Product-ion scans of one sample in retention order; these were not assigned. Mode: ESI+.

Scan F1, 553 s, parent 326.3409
97.1035 : 7.2
116.0692 : 3.8
123.1115 : 4.2
124.0902 : 3.2
157.1021 : 3.3
173.0986 : 3.7
220.0842 : 3.8
294.3008 : 3.0
306.3154 : 3.3
307.9073 : 3.1
308.3365 : 21.2
309.3304 : 4.2
324.3654 : 4.4
326.3406 : 100.0

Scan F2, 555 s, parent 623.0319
204.9754 : 5.1
269.9372 : 6.0
287.9486 : 5.1
289.9441 : 6.6
291.9373 : 7.3
311.9429 : 4.1
329.9588 : 4.0
331.9547 : 13.0
333.9492 : 5.2
349.9664 : 5.0
351.9639 : 9.8
353.9559 : 4.2
371.9670 : 4.5
373.9619 : 4.8
393.9706 : 21.9
395.9669 : 5.2
413.9763 : 20.4
415.9713 : 16.4
455.9867 : 20.9
457.9819 : 7.3
475.9944 : 23.4
477.9899 : 37.2
478.9830 : 4.3
540.0043 : 100.0
541.0099 : 13.3
558.0171 : 41.0
559.0169 : 5.2
620.7065 : 59.9
623.0312 : 82.0

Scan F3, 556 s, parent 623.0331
125.9915 : 4.5
269.9357 : 4.2
287.9481 : 4.4
289.9448 : 7.9
290.9242 : 4.9
331.9513 : 16.0
333.9495 : 5.8
351.9604 : 6.2
393.9687 : 20.4
395.9651 : 4.1
413.9745 : 16.9
415.9701 : 11.5
455.9903 : 16.9
457.9817 : 5.9
475.9939 : 20.4
477.9872 : 37.1
540.0061 : 100.0
541.0085 : 11.2
558.0176 : 27.3
620.7048 : 54.6
623.0313 : 91.4

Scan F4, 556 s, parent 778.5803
108.0600 : 0.9
121.1030 : 1.0
126.1030 : 0.9
131.0821 : 0.8
147.0802 : 1.1
175.1489 : 1.2
182.9801 : 0.8
184.0746 : 1.0
185.0714 : 1.4
207.9967 : 1.2
224.0638 : 0.8
297.2510 : 0.8
299.0705 : 1.1
323.1329 : 0.8
348.2933 : 1.3
359.0543 : 0.8
433.3044 : 1.0
434.3068 : 1.2
435.3205 : 0.8
442.3336 : 0.8
457.2910 : 0.8
496.3380 : 1.6
500.3774 : 1.3
501.3544 : 0.8
598.5096 : 1.0
615.3774 : 0.8
647.3364 : 0.9
647.4081 : 0.8
689.4385 : 1.1
689.5551 : 0.8
706.6428 : 0.8
707.6254 : 2.0
708.6425 : 0.9
775.8713 : 0.8
776.4982 : 0.9
778.5804 : 100.0

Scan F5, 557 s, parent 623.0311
269.9348 : 4.6
287.9468 : 6.6
289.9416 : 6.6
290.9290 : 4.9
311.9471 : 4.4
331.9558 : 10.4
333.9476 : 4.9
351.9609 : 9.9
352.9456 : 4.5
353.9543 : 4.9
373.9644 : 4.2
393.9704 : 25.0
395.9684 : 4.1
413.9776 : 16.7
415.9729 : 13.1
455.9878 : 21.2
457.9820 : 5.2
475.9917 : 20.7
477.9874 : 40.4
478.9890 : 7.1
540.0058 : 100.0
541.0069 : 13.4
558.0185 : 29.7
620.7049 : 55.7
623.0327 : 75.9

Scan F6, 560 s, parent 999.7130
181.0458 : 20.4
240.0565 : 13.2
265.1375 : 21.5
281.1384 : 16.9
317.2078 : 18.6
335.2200 : 31.4
337.1574 : 13.2
429.2632 : 16.4
433.2538 : 15.8
449.2586 : 16.4
477.2736 : 14.3
505.3087 : 15.0
515.3000 : 13.3
517.2739 : 14.0
517.3395 : 14.2
560.3712 : 13.5
573.3571 : 15.8
587.3954 : 13.9
589.3732 : 13.5
599.3937 : 16.8
605.3624 : 19.4
627.3879 : 18.9
629.3899 : 15.9
645.4019 : 23.4
669.3931 : 15.0
725.4907 : 13.4
727.4974 : 19.1
739.4883 : 13.5
781.4897 : 17.9
823.5313 : 26.6
824.5479 : 15.2
893.6084 : 26.1
911.6232 : 100.0
912.6218 : 36.4
913.6337 : 18.1
999.7083 : 46.4

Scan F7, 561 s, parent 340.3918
97.1023 : 8.2
109.1079 : 3.2
121.0636 : 3.0
122.0941 : 3.0
123.1161 : 2.6
175.1449 : 3.2
181.1637 : 2.7
210.2227 : 2.5
225.0725 : 2.9
256.2670 : 4.8
280.2878 : 2.6
310.3683 : 2.8
322.3391 : 13.9
323.1202 : 2.5
338.3423 : 5.0
338.3840 : 4.1
340.3928 : 100.0

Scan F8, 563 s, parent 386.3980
282.3138 : 66.6
283.3177 : 16.2
284.3304 : 100.0
285.3314 : 26.0
300.3255 : 85.6
301.3297 : 14.4
339.3804 : 4.3
368.3934 : 14.8
369.3913 : 7.6

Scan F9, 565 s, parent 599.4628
123.1181 : 5.8
136.1222 : 5.3
175.0717 : 5.0
179.1493 : 5.0
195.1076 : 5.0
245.1808 : 5.8
264.1681 : 5.5
300.2853 : 6.5
317.1647 : 5.8
317.2081 : 75.2
318.2074 : 15.1
352.3394 : 5.2
366.3696 : 5.1
381.3508 : 5.5
493.5501 : 7.4
496.3777 : 5.6
499.3821 : 9.0
499.4821 : 5.6
531.4917 : 5.3
534.4345 : 5.3
536.5995 : 10.9
556.4052 : 5.9
583.4880 : 5.9
595.6774 : 5.4
596.6982 : 19.5
597.5769 : 5.4
597.6213 : 6.5
599.4627 : 100.0

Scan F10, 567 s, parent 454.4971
282.3183 : 5.2
300.3260 : 100.0
301.3292 : 14.7
452.5144 : 31.2

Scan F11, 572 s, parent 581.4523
101.0616 : 5.6
113.0605 : 5.9
135.0889 : 5.5
151.1447 : 4.9
167.1099 : 5.8
216.2309 : 5.2
240.2519 : 4.9
252.2122 : 5.5
264.2632 : 7.2
268.2764 : 7.3
268.2948 : 6.8
269.3008 : 5.5
271.2452 : 5.2
282.3188 : 7.4
284.3356 : 5.0
295.2892 : 4.5
296.3255 : 11.7
297.3347 : 7.2
300.3243 : 92.6
301.2152 : 17.5
301.3272 : 15.6
302.2151 : 9.5
302.3274 : 8.7
303.2323 : 11.5
304.2365 : 7.7
324.3617 : 16.8
325.3707 : 5.9
352.4006 : 6.0
517.3584 : 4.6
562.6199 : 7.2
563.6247 : 4.6
578.5612 : 9.9
578.6597 : 100.0
579.4160 : 6.6
579.5645 : 12.2
579.6455 : 57.3

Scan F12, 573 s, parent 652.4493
383.1440 : 8.6
439.2018 : 41.4
440.2085 : 5.7
495.2630 : 100.0
496.2680 : 29.3
497.2646 : 5.8
551.3246 : 55.4
552.3341 : 24.1
607.3857 : 26.0
608.3907 : 13.6
648.7403 : 7.1
649.7411 : 18.1
650.7360 : 5.4

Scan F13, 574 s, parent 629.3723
207.1336 : 1.3
259.2432 : 1.2
268.2952 : 1.2
282.2751 : 1.9
300.2883 : 1.2
319.2253 : 2.4
320.2217 : 1.1
326.3715 : 1.5
338.2549 : 1.3
342.1985 : 1.1
411.3715 : 1.1
458.9901 : 1.5
461.4339 : 1.3
491.3642 : 1.2
491.4444 : 2.1
497.2663 : 1.2
530.3738 : 1.2
547.0145 : 1.2
551.6244 : 1.2
626.6321 : 1.2
627.4948 : 1.2
627.5298 : 2.1
629.3680 : 100.0

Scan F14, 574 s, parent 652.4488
327.0822 : 4.9
383.1409 : 14.4
439.2021 : 36.0
440.2101 : 13.6
495.2643 : 100.0
496.2690 : 37.5
551.3296 : 48.6
552.3297 : 17.7
553.3334 : 5.3
607.3914 : 24.3
608.3850 : 12.2
648.7383 : 11.8
649.7395 : 23.4
650.7387 : 7.6

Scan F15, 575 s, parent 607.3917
95.0857 : 41.9
118.1195 : 20.4
137.1241 : 19.1
155.1140 : 20.4
195.1037 : 23.0
195.1456 : 23.7
207.9236 : 23.4
248.2015 : 21.4
262.1182 : 20.8
267.2696 : 100.0
270.3253 : 31.2
271.3147 : 22.1
284.3321 : 81.1
296.3303 : 65.2
310.2768 : 27.9
310.3423 : 31.5
323.3334 : 58.4
324.3325 : 24.7
328.3550 : 30.5
336.3253 : 18.8
338.3871 : 20.1
352.3984 : 75.9
356.3918 : 20.1
383.1364 : 62.0
439.1976 : 61.7
440.2052 : 40.9
495.2641 : 80.2
496.2440 : 38.0
549.3042 : 19.1
551.3207 : 48.0
590.6522 : 38.3
604.4130 : 24.0
604.5206 : 31.8
604.6684 : 65.6
605.6587 : 32.8
607.3926 : 25.6

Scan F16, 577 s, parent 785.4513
101.0736 : 3.3
102.0803 : 2.9
109.0987 : 2.6
110.0712 : 1.8
128.0639 : 1.6
135.1133 : 2.2
146.9743 : 2.1
169.0906 : 1.8
173.1294 : 2.1
184.0645 : 3.4
189.1107 : 1.8
196.1240 : 1.8
196.2133 : 1.8
199.0276 : 1.8
202.1141 : 1.8
219.1754 : 1.7
233.1540 : 2.0
255.0889 : 1.7
277.2125 : 3.1
281.2421 : 1.8
291.2301 : 1.7
351.1741 : 1.9
357.3087 : 1.9
379.3334 : 1.7
401.3407 : 2.0
401.3719 : 1.9
492.4550 : 1.9
494.4044 : 1.8
505.3534 : 1.9
518.3965 : 2.2
523.3753 : 2.1
529.3547 : 2.4
576.4952 : 1.6
685.5050 : 1.8
716.5961 : 1.8
785.4506 : 100.0

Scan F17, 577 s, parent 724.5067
149.0946 : 4.1
363.1674 : 5.4
455.1966 : 14.6
456.1982 : 4.4
497.2782 : 6.0
511.2621 : 85.4
512.2623 : 22.7
513.2617 : 9.1
567.3245 : 100.0
568.3254 : 37.5
569.3344 : 12.2
592.5079 : 4.0
603.5267 : 4.1
623.3876 : 90.9
624.3879 : 38.7
625.3873 : 9.6
679.4491 : 55.9
680.4490 : 34.3
681.4462 : 7.3
685.4418 : 5.6
722.5313 : 4.7

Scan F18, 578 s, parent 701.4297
97.1060 : 5.4
105.0746 : 5.8
133.0972 : 5.2
139.1131 : 4.8
159.1151 : 6.0
167.1005 : 7.8
171.1172 : 7.2
175.1501 : 5.2
195.1331 : 4.5
223.0590 : 5.3
233.2236 : 7.6
235.1280 : 4.3
269.1815 : 5.5
303.2396 : 4.6
355.0881 : 4.9
397.0112 : 4.5
432.3668 : 5.0
439.3573 : 5.2
450.3010 : 4.4
490.3349 : 5.5
600.5193 : 6.8
601.5192 : 4.4
673.7598 : 5.0
699.5561 : 4.7
701.4308 : 100.0

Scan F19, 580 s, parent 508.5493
95.0874 : 8.8
102.0906 : 7.0
109.1087 : 11.4
153.1297 : 7.1
163.1479 : 12.2
200.2050 : 14.7
226.2211 : 23.2
253.2597 : 8.2
254.2432 : 100.0
255.2507 : 17.0
256.2628 : 69.2
256.2997 : 12.4
257.2663 : 14.1
257.3046 : 8.0
267.2595 : 9.2
271.2776 : 12.5
272.2939 : 12.2
281.2886 : 13.3
282.2787 : 69.0
284.2950 : 29.0
284.3286 : 26.4
285.3275 : 9.9
288.1911 : 7.1
310.3166 : 18.1
310.3438 : 8.7
316.3032 : 8.9
329.3784 : 7.2
337.3104 : 12.3
338.3829 : 24.2
340.3836 : 11.4
356.3862 : 80.1
357.3955 : 18.7
461.3950 : 7.6
465.4179 : 7.2
491.4863 : 8.4
506.5590 : 11.6

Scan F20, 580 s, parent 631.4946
362.1889 : 4.2
418.2510 : 20.6
419.2537 : 4.5
474.3125 : 100.0
475.3164 : 29.6
476.3216 : 4.2
530.3749 : 68.7
531.3796 : 25.0
532.3815 : 4.4
586.4382 : 38.2
587.4424 : 14.5

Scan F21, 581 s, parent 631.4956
362.1883 : 5.1
418.2499 : 22.3
419.2529 : 5.1
474.3120 : 100.0
475.3163 : 28.7
476.3167 : 4.7
530.3748 : 68.7
531.3790 : 24.9
532.3802 : 4.9
586.4364 : 36.2
587.4401 : 13.4

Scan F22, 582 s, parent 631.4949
362.1951 : 4.3
418.2485 : 21.6
419.2499 : 6.0
474.3130 : 100.0
475.3160 : 32.3
476.3189 : 7.0
530.3732 : 61.5
531.3786 : 20.7
532.3798 : 6.5
586.4331 : 28.3
587.4407 : 10.8

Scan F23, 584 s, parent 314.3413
102.0987 : 4.3
149.0875 : 4.4
156.1755 : 7.7
163.0224 : 4.4
212.2393 : 8.9
226.2508 : 33.7
227.2580 : 6.1
228.2623 : 5.7
244.2626 : 7.3
254.2891 : 5.7
268.2930 : 9.5
282.3127 : 100.0
283.3143 : 17.3
312.3199 : 4.9
312.3680 : 4.3
314.3372 : 14.1

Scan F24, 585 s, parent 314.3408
156.1765 : 4.7
226.2529 : 9.1
244.2667 : 6.5
254.2815 : 6.9
282.3144 : 100.0
283.3196 : 17.8
314.3419 : 10.5

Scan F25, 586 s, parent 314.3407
156.1730 : 4.2
184.2058 : 6.2
226.2525 : 8.9
240.2677 : 5.0
244.2613 : 5.3
268.2930 : 5.6
282.3140 : 100.0
283.3174 : 20.5
314.3433 : 13.5

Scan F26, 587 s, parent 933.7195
123.1203 : 14.6
161.1375 : 8.3
317.2127 : 22.8
333.2110 : 10.5
335.2184 : 23.9
349.1608 : 8.0
401.2642 : 8.6
485.3612 : 23.0
513.3817 : 8.6
530.3549 : 11.4
565.3915 : 11.0
599.4985 : 11.7
613.4850 : 8.2
621.4908 : 8.5
635.3146 : 8.0
635.4565 : 16.2
653.4807 : 18.0
654.4773 : 11.2
680.4964 : 9.1
681.4983 : 11.0
691.4911 : 8.0
693.5132 : 9.2
763.5919 : 17.8
764.5742 : 15.6
793.5928 : 16.6
794.6064 : 20.1
804.6030 : 10.7
806.6120 : 12.8
833.6309 : 9.7
845.6245 : 100.0
846.5388 : 8.5
846.6346 : 43.6
847.6360 : 21.2
915.7107 : 32.8
916.7094 : 21.5
917.7236 : 29.3

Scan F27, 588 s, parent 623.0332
245.9401 : 4.2
269.9359 : 5.9
289.9417 : 8.9
291.9379 : 4.9
300.3273 : 5.9
331.9516 : 14.7
351.9614 : 7.0
393.9668 : 12.2
395.9654 : 6.8
413.9771 : 17.6
415.9714 : 17.7
455.9875 : 17.5
457.0021 : 4.1
457.9816 : 8.8
475.9910 : 12.3
476.9891 : 4.2
477.9902 : 27.6
478.9861 : 7.4
540.0027 : 76.5
541.0059 : 9.2
558.0233 : 27.1
559.0179 : 4.3
620.7076 : 100.0
623.0297 : 79.1

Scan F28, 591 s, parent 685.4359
123.1245 : 3.3
196.0714 : 3.9
203.1774 : 3.3
215.1681 : 2.9
228.1277 : 3.0
235.1297 : 3.3
239.2310 : 4.5
251.1782 : 3.0
282.2847 : 3.6
283.2796 : 2.7
340.2866 : 2.8
359.0340 : 3.4
385.3927 : 2.7
423.2076 : 4.8
441.2206 : 8.9
497.2764 : 17.1
498.2707 : 3.7
573.3011 : 5.4
573.3261 : 6.7
586.4475 : 3.1
602.5187 : 2.9
629.3694 : 9.2
630.3695 : 5.6
631.3794 : 2.9
683.3812 : 3.2
683.4341 : 4.4
685.4341 : 100.0

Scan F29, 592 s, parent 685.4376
130.1468 : 2.3
197.1322 : 2.2
224.1513 : 2.4
257.1625 : 2.4
282.2802 : 2.4
295.2222 : 2.9
317.3383 : 2.2
321.2504 : 2.4
338.3635 : 2.2
339.1955 : 2.3
362.2442 : 2.5
461.2967 : 2.3
502.3199 : 2.2
573.2873 : 4.8
629.3216 : 4.0
629.3704 : 15.7
630.3814 : 9.0
631.3895 : 2.7
632.3832 : 2.4
644.3989 : 2.9
683.4816 : 2.4
683.5540 : 2.6
685.4357 : 100.0

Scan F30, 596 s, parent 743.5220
205.0915 : 14.5
245.1137 : 10.0
247.1358 : 17.1
251.1756 : 16.2
305.1502 : 15.6
318.2125 : 14.8
335.2208 : 27.9
377.3192 : 34.9
378.3210 : 11.8
431.2913 : 51.6
432.3032 : 14.0
433.3024 : 100.0
434.3078 : 23.0
435.3031 : 11.9
441.2239 : 13.0
490.3051 : 24.4
491.3176 : 11.1
492.3155 : 16.4
493.3215 : 10.1
497.2759 : 21.7
498.3221 : 11.9
503.3079 : 25.3
505.3281 : 18.5
524.3003 : 11.1
574.4078 : 17.7
614.4312 : 40.8
615.3966 : 37.9
615.4430 : 16.9
616.4118 : 14.8
616.4424 : 14.5
655.4364 : 22.4
657.4364 : 10.7
701.4366 : 13.5
702.4403 : 14.5
725.5204 : 30.1
743.5225 : 35.1

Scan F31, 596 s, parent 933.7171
247.1302 : 9.0
279.1660 : 7.6
317.2094 : 11.3
318.2127 : 7.9
335.2214 : 30.7
336.2198 : 8.3
513.3531 : 10.0
558.3845 : 9.8
565.3932 : 17.6
599.5067 : 15.0
621.4802 : 12.8
622.5035 : 14.6
623.4202 : 7.7
635.4742 : 13.0
653.4699 : 23.7
654.4895 : 14.7
667.4979 : 7.6
680.4992 : 23.0
682.5294 : 8.5
749.5874 : 7.7
763.5777 : 10.5
764.5903 : 13.2
765.5986 : 9.7
793.5966 : 16.7
803.6210 : 12.4
804.6139 : 12.6
805.6233 : 9.7
815.6147 : 11.6
817.6360 : 10.7
845.6291 : 100.0
846.6334 : 54.4
847.6415 : 20.7
915.7089 : 35.6
916.7079 : 29.0
917.7033 : 13.5
933.7104 : 61.2

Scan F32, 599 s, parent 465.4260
137.1333 : 2.5
141.1238 : 2.8
183.0652 : 2.6
226.2741 : 3.3
257.1119 : 2.2
267.2743 : 3.6
268.3076 : 2.8
272.2868 : 2.4
297.2362 : 3.4
300.3213 : 2.4
338.3807 : 16.1
340.3906 : 7.8
356.3881 : 21.4
376.4033 : 2.2
450.2069 : 2.8
456.4897 : 2.2
463.2917 : 5.0
463.4621 : 4.5
465.4257 : 100.0

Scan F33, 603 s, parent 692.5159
479.2854 : 8.2
480.2735 : 6.4
481.2461 : 9.8
535.3300 : 100.0
536.3326 : 26.4
537.3210 : 14.4
538.3231 : 4.1
551.3339 : 5.5
591.3947 : 64.5
592.3949 : 27.4
593.3766 : 16.0
647.4601 : 29.4
648.4593 : 12.5
649.4465 : 9.5

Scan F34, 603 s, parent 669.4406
145.0683 : 2.9
211.0602 : 3.4
221.1185 : 3.6
310.3706 : 2.8
317.2412 : 3.4
341.2706 : 2.9
354.3060 : 4.0
439.2005 : 3.1
483.3713 : 3.1
503.4756 : 3.6
536.3264 : 4.1
574.4778 : 3.1
593.3937 : 3.5
613.5383 : 3.0
622.0325 : 14.2
623.0461 : 3.0
665.7309 : 2.7
666.7582 : 3.5
669.4393 : 100.0

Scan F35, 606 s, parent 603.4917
109.1032 : 4.3
141.0894 : 4.5
145.0298 : 5.2
147.0424 : 7.4
157.1019 : 6.8
190.1255 : 5.1
207.1000 : 8.0
208.1094 : 5.5
247.1450 : 4.8
267.2696 : 10.5
290.2427 : 4.2
299.3606 : 4.3
323.3185 : 4.3
349.2036 : 9.7
371.2602 : 4.8
503.4427 : 5.2
601.4816 : 61.6
603.4969 : 100.0

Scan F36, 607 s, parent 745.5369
124.9373 : 4.6
147.1204 : 5.0
187.1066 : 4.5
197.1304 : 6.1
200.1603 : 6.0
213.1655 : 4.9
247.1251 : 11.6
300.3255 : 6.8
307.1722 : 7.6
317.2056 : 9.4
319.2271 : 5.1
333.2031 : 4.7
335.2192 : 23.8
336.2217 : 6.2
380.3316 : 10.9
389.2402 : 6.5
433.3047 : 100.0
434.3130 : 37.5
435.3163 : 22.4
436.3290 : 13.1
451.3246 : 10.6
452.3188 : 5.4
492.3254 : 8.8
508.3291 : 4.8
613.3927 : 4.6
615.4401 : 5.8
616.4413 : 11.0
617.4507 : 7.8
657.4464 : 66.7
658.4501 : 35.7
659.4774 : 11.3
727.5346 : 11.2
728.5258 : 6.7
729.5317 : 5.9
729.5662 : 5.4
745.5314 : 13.6

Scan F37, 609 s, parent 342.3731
169.0145 : 6.0
281.1075 : 6.1
301.1640 : 5.7
340.3961 : 100.0

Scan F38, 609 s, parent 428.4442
282.3127 : 14.0
300.3249 : 100.0
301.3267 : 13.2
323.3326 : 5.6
425.4944 : 6.3
426.4962 : 4.4

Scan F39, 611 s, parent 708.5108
439.2026 : 17.7
440.2034 : 4.6
495.2650 : 86.2
496.2694 : 25.5
497.2694 : 4.4
551.3270 : 100.0
552.3324 : 35.5
553.3320 : 6.9
607.3904 : 84.3
608.3938 : 33.2
609.3954 : 8.0
663.4521 : 50.1
664.4555 : 25.6
665.4572 : 6.0

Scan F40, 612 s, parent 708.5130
439.2039 : 20.7
440.2088 : 4.7
495.2678 : 100.0
496.2688 : 28.5
497.2717 : 5.4
551.3288 : 89.2
552.3329 : 33.5
553.3403 : 7.4
607.3913 : 70.1
608.3964 : 31.0
609.3992 : 7.3
663.4549 : 34.8
664.4583 : 19.6
665.4609 : 4.5

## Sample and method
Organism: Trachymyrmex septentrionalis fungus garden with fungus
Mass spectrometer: maXis
Sample: extract: dichloromethane-methanol 2:1; material: fungus garden; strain: JKS1884; method: C18 reverse phase, ESI positive, maXis Q-TOF
Title: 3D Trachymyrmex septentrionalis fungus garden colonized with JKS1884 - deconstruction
